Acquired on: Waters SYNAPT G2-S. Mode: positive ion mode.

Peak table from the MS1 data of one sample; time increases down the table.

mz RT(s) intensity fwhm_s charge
180.102 92 4.1e3 4 -
282.181 92 3.1e3 4 -
295.165 92 2.7e3 11 -
193.097 92 2.6e3 6 -
207.113 92 2.2e3 9 -
303.066 92 2.2e3 5 -
153.054 92 2.1e3 8 -
165.102 92 2.1e3 4 -
148.112 92 2.0e3 5 -
194.081 92 1.9e3 19 -
216.123 92 1.9e3 5 -
356.134 92 1.8e3 5 -
320.160 92 1.2e3 6 -
181.049 92 9.9e2 5 -
151.087 93 6.2e3 6 -
126.055 93 5.0e3 7 -
136.039 93 3.6e3 7 -
327.068 93 3.0e3 4 -
331.149 93 2.5e3 4 -
114.066 93 2.4e3 25 -
101.060 93 1.9e3 12 -
214.119 93 1.7e3 14 -
166.050 93 1.2e3 5 -
139.087 93 1.2e3 9 -
278.105 93 6.1e2 10 -
154.097 94 4.3e3 5 -
197.092 94 4.2e3 9 -
152.107 94 4.1e3 4 -
179.082 94 3.9e3 3 -
315.155 94 3.7e3 4 -
151.123 94 3.3e3 4 -
369.081 94 3.1e3 6 -
292.165 94 2.5e3 6 -
266.103 94 2.2e3 3 -
174.091 94 2.1e3 4 -
234.078 94 1.2e3 7 -
299.161 95 6.7e3 7 -
245.150 95 5.6e3 4 -
195.113 95 4.8e3 7 -
224.128 95 3.4e3 4 -
241.071 95 3.2e3 4 -
174.057 95 2.4e3 6 -
367.150 95 2.0e3 10 -
173.081 95 1.8e3 4 -
307.129 95 1.7e3 13 -
196.060 95 1.3e3 4 -
296.196 95 1.2e3 7 -
132.102 96 6.4e3 6 -
286.140 96 4.7e3 6 -
186.112 96 4.5e3 5 -
251.103 96 3.0e3 6 -
306.144 96 2.3e3 6 -
164.107 96 1.8e3 9 -
243.083 96 1.1e3 7 -
335.166 96 9.5e2 7 -
123.080 96 5.5e2 6 -
118.065 97 5.6e3 7 -
255.134 97 5.5e3 5 -
213.123 97 5.3e3 5 -
198.123 97 4.4e3 6 -
383.152 97 4.2e3 4 -
179.070 97 3.8e3 7 -
237.123 97 2.9e3 6 -
268.129 97 2.1e3 6 -
223.144 97 1.8e3 10 -
197.081 97 1.5e3 11 -
163.039 99 6.9e3 5 -
313.139 99 4.7e3 7 -
139.123 99 3.8e3 6 -
261.145 99 3.4e3 9 -
318.166 99 2.8e3 5 -
140.071 99 2.7e3 5 -
301.175 99 2.1e3 6 -
171.113 99 1.9e3 10 -
221.129 99 1.6e3 7 -
125.096 99 1.3e3 6 -
252.087 99 8.7e2 19 -
287.160 100 4.4e3 6 -
219.115 100 3.7e3 5 -
357.211 100 3.5e3 7 -
178.087 100 3.5e3 5 -
155.070 100 3.5e3 5 -
253.155 100 3.4e3 4 -
277.155 100 2.7e3 9 -
123.044 100 2.4e3 6 -
277.118 100 2.3e3 12 -
241.155 100 2.0e3 10 -
245.092 100 1.7e3 5 -
263.104 100 1.4e3 9 -
181.133 100 1.1e3 14 -
321.145 100 9.8e2 13 -
404.153 100 9.2e2 11 -
217.097 100 8.3e2 9 -
152.071 101 4.4e3 5 -
110.060 101 3.2e3 5 -
333.154 101 2.1e3 6 -
191.118 101 1.0e3 9 -
244.154 102 6.7e3 3 -
245.161 102 5.2e3 4 -
231.170 102 4.3e3 12 -
214.144 102 3.3e3 9 -
623.123 102 2.9e3 4 -
310.147 102 2.1e3 7 -
155.118 102 1.3e3 8 -
316.175 103 6.2e3 3 -
271.060 103 5.7e3 5 -
401.238 103 3.6e3 4 -
133.086 104 5.0e3 12 -
223.096 104 4.8e3 5 -
181.086 104 4.3e3 4 -
208.060 104 3.9e3 4 -
241.106 104 3.1e3 5 -
212.128 104 9.0e2 5 -
121.065 105 3.4e3 9 -
164.037 105 2.4e3 11 -
273.076 105 2.0e3 11 -
317.119 105 1.4e3 6 -
146.060 106 5.4e3 4 -
202.107 106 4.2e3 3 -
107.049 106 4.0e3 5 -
149.060 106 2.4e3 4 -
249.124 106 2.1e3 4 -
192.066 106 1.7e3 10 -
189.053 106 1.7e3 5 -
195.065 106 1.6e3 5 -
141.091 106 1.1e3 5 -
109.065 106 7.1e2 9 -
153.055 107 6.2e3 4 -
283.166 107 5.6e3 4 -
211.144 107 4.6e3 6 -
130.050 107 4.5e3 6 -
156.102 107 3.7e3 4 -
131.086 107 3.4e3 6 -
445.264 107 3.1e3 4 -
250.110 107 2.8e3 4 -
128.107 107 2.1e3 5 -
222.076 107 1.8e3 4 -
462.290 107 1.7e3 4 -
209.082 107 9.9e2 5 -
189.091 107 7.9e2 8 -
329.123 107 7.3e2 9 -
254.102 108 5.0e3 4 -
221.128 108 4.7e3 5 -
283.129 108 4.2e3 4 -
225.124 108 4.2e3 7 -
178.086 108 3.4e3 5 -
205.097 108 3.4e3 5 -
265.154 108 2.9e3 4 -
237.159 108 2.3e3 5 -
246.170 108 2.0e3 6 -
248.129 108 1.8e3 12 -
205.122 108 7.9e2 5 -
233.117 108 6.1e2 10 -
134.060 109 6.7e3 4 -
192.103 109 5.8e3 4 -
427.136 109 5.1e3 3 -
149.096 109 4.9e3 14 -
180.102 109 4.7e3 4 -
406.206 109 3.9e3 4 -
447.092 109 3.3e3 4 -
167.107 109 2.7e3 6 -
178.050 109 2.6e3 5 -
198.112 109 2.6e3 7 -
145.101 109 2.5e3 8 -
145.084 109 2.4e3 3 -
152.107 109 2.1e3 6 -
163.112 109 2.1e3 6 -
153.091 109 1.8e3 8 -
220.097 109 1.6e3 5 -
235.108 109 1.2e3 5 -
351.104 109 1.2e3 9 -
193.086 109 1.1e3 14 -
106.065 109 1.0e3 4 -
183.101 109 9.7e2 7 -
129.070 109 6.9e2 10 -
324.228 109 6.7e2 9 -
155.070 109 6.4e2 9 -
271.060 110 5.3e3 5 -
175.148 110 4.7e3 4 -
158.060 110 4.6e3 3 -
276.158 110 2.8e3 3 -
207.065 110 2.8e3 4 -
240.123 110 2.8e3 5 -
274.111 110 2.3e3 7 -
119.086 110 2.1e3 4 -
242.139 110 1.9e3 7 -
372.126 110 1.5e3 5 -
204.102 110 1.2e3 7 -
267.121 110 8.9e2 7 -
387.162 111 2.9e3 4 -
174.056 111 2.4e3 5 -
565.154 111 2.4e3 5 -
163.076 111 2.3e3 6 -
135.080 111 1.9e3 6 -
204.066 111 8.9e2 13 -
249.113 111 7.9e2 17 -
328.223 111 6.8e2 9 -
256.119 111 4.7e2 9 -
209.129 112 6.8e3 8 -
276.126 112 5.8e3 3 -
266.139 112 5.7e3 6 -
231.113 112 3.9e3 8 -
160.076 112 3.9e3 7 -
181.086 112 3.1e3 4 -
425.154 112 2.6e3 4 -
250.144 112 1.7e3 10 -
232.134 112 1.6e3 11 -
211.132 112 1.3e3 9 -
188.107 112 1.1e3 10 -
189.127 113 6.1e3 6 -
166.086 113 5.1e3 5 -
132.102 113 4.4e3 9 -
243.134 113 4.3e3 5 -
261.090 113 4.0e3 4 -
145.029 113 3.6e3 6 -
201.124 113 3.5e3 5 -
207.138 113 3.3e3 10 -
181.097 113 2.3e3 5 -
270.134 113 2.2e3 7 -
177.091 113 1.7e3 29 -
168.080 113 1.6e3 5 -
219.138 113 1.3e3 31 -
229.118 113 1.0e3 10 -
251.103 113 8.4e2 6 -
151.112 115 4.1e3 5 -
331.132 115 2.7e3 6 -
158.081 115 2.6e3 7 -
345.158 115 2.6e3 8 -
143.072 115 2.5e3 6 -
343.135 115 1.9e3 4 -
151.075 115 1.9e3 5 -
164.107 115 1.3e3 10 -
158.096 116 4.8e3 6 -
162.091 116 3.9e3 6 -
163.123 116 3.8e3 5 -
176.072 116 3.3e3 5 -
128.071 116 3.3e3 5 -
176.107 116 3.2e3 9 -
148.076 116 2.9e3 7 -
122.060 116 2.7e3 7 -
220.097 116 1.9e3 5 -
357.151 116 1.6e3 6 -
132.081 116 1.5e3 8 -
346.198 116 1.3e3 7 -
187.109 116 1.1e3 11 -
131.086 117 3.1e3 4 -
550.342 117 2.5e3 3 -
182.081 117 9.3e2 7 -
177.164 117 6.8e2 4 -
156.065 117 6.1e2 10 -
172.060 118 3.4e3 3 -
287.054 118 2.6e3 5 -
253.118 118 1.9e3 7 -
207.113 118 1.5e3 5 -
125.096 118 1.4e3 6 -
179.107 119 4.4e3 4 -
136.076 119 2.4e3 10 -
122.027 119 2.2e3 6 -
105.070 119 1.8e3 7 -
135.117 119 1.6e3 5 -
161.096 119 1.4e3 8 -
159.091 119 1.3e3 5 -
170.061 119 7.7e2 6 -
309.130 119 5.8e2 14 -
144.102 119 5.6e2 33 -
493.280 120 6.9e3 4 -
303.154 120 5.8e3 4 -
151.112 120 5.1e3 3 -
177.102 120 3.0e3 5 -
296.160 120 2.0e3 8 -
107.085 120 1.7e3 12 -
207.065 120 1.1e3 4 -
149.071 120 5.8e2 6 -
123.117 121 4.1e3 3 -
192.066 121 2.7e3 7 -
195.077 121 2.1e3 5 -
153.055 121 1.7e3 6 -
427.193 121 1.3e3 5 -
280.121 121 1.3e3 6 -
197.128 121 1.3e3 4 -
193.159 121 1.2e3 11 -
125.060 121 1.0e3 6 -
204.102 121 9.8e2 6 -
225.149 121 7.5e2 12 -
214.143 121 6.6e2 7 -
159.081 121 6.6e2 10 -
653.133 122 2.4e3 3 -
206.082 122 2.1e3 5 -
207.101 122 1.3e3 18 -
262.109 122 1.2e3 7 -
360.191 122 1.1e3 5 -
255.134 123 7.0e3 5 -
126.091 123 6.2e3 5 -
118.065 123 4.2e3 4 -
237.123 123 2.8e3 4 -
137.096 123 2.5e3 6 -
192.102 123 2.1e3 7 -
241.107 123 1.1e3 4 -
245.129 123 1.1e3 6 -
266.149 123 9.9e2 7 -
153.091 123 7.1e2 8 -
152.107 123 6.0e2 6 -
294.144 124 5.8e3 3 -
144.044 124 3.0e3 3 -
242.139 124 2.7e3 6 -
267.121 124 1.4e3 10 -
410.105 124 1.3e3 5 -
174.055 124 1.2e3 7 -
292.122 124 1.1e3 6 -
246.115 124 9.8e2 11 -
260.093 124 8.4e2 16 -
139.112 124 8.3e2 16 -
269.137 124 7.9e2 17 -
117.070 124 6.2e2 21 -
194.081 125 5.8e3 4 -
280.165 125 5.1e3 8 -
428.137 125 4.4e3 3 -
128.049 125 4.2e3 4 -
123.044 125 2.8e3 4 -
193.086 125 2.1e3 5 -
239.090 125 1.4e3 3 -
266.103 125 9.5e2 9 -
232.063 125 7.4e2 8 -
250.111 125 6.7e2 6 -
221.117 125 6.1e2 20 -
177.127 125 4.3e2 16 -
274.107 126 5.9e3 3 -
225.110 126 5.8e3 5 -
265.155 126 5.7e3 4 -
149.096 126 4.9e3 5 -
191.107 126 4.9e3 5 -
154.123 126 4.5e3 7 -
329.153 126 3.5e3 4 -
120.081 126 3.1e3 4 -
249.110 126 3.0e3 4 -
227.128 126 2.9e3 4 -
353.083 126 2.6e3 5 -
167.107 126 2.5e3 7 -
131.086 126 2.4e3 5 -
244.117 126 1.1e3 7 -
173.097 126 9.6e2 26 -
111.080 126 3.8e2 10 -
331.137 127 6.3e3 3 -
150.092 127 5.4e3 3 -
163.112 127 4.1e3 4 -
223.144 127 3.7e3 6 -
343.136 127 3.0e3 9 -
197.117 127 2.9e3 4 -
156.065 127 2.8e3 3 -
209.153 127 2.7e3 8 -
162.092 127 2.6e3 3 -
219.102 127 2.6e3 5 -
121.101 127 1.7e3 22 -
122.060 127 1.6e3 5 -
145.050 127 1.5e3 5 -
222.111 127 1.2e3 5 -
189.091 127 1.1e3 12 -
233.118 127 1.0e3 13 -
234.149 128 6.8e3 5 -
211.144 128 4.9e3 4 -
189.102 128 4.5e3 6 -
225.160 128 4.2e3 9 -
279.170 128 2.4e3 7 -
425.179 128 2.2e3 7 -
144.081 128 2.1e3 6 -
139.075 128 9.2e2 13 -
213.113 129 1.2e3 5 -
205.122 129 8.9e2 20 -
237.148 129 7.8e2 12 -
201.126 129 6.9e2 14 -
592.297 131 6.6e3 19 1
147.044 131 4.3e3 4 -
423.197 131 3.8e3 4 -
287.091 131 2.5e3 5 -
147.080 131 1.8e3 12 -
159.117 131 8.7e2 20 -
280.116 131 6.7e2 13 -
399.164 131 5.0e2 12 -
279.134 132 6.1e3 3 -
196.095 132 4.3e3 3 -
134.096 132 3.8e3 5 -
245.096 132 2.1e3 3 -
355.173 132 1.8e3 5 -
291.099 132 1.6e3 5 -
401.180 132 8.0e2 13 -
225.148 132 7.3e2 22 -
423.165 132 7.0e2 9 -
198.113 133 6.9e3 8 1
252.121 133 4.9e3 7 -
165.091 133 4.4e3 4 -
109.101 133 3.4e3 4 -
238.144 133 3.2e3 4 -
684.213 133 3.1e3 3 -
251.139 133 2.9e3 4 -
155.107 133 2.4e3 6 -
123.081 133 2.0e3 7 -
193.086 133 1.8e3 7 -
170.118 133 1.4e3 6 -
175.112 133 1.3e3 8 -
387.126 133 1.3e3 5 -
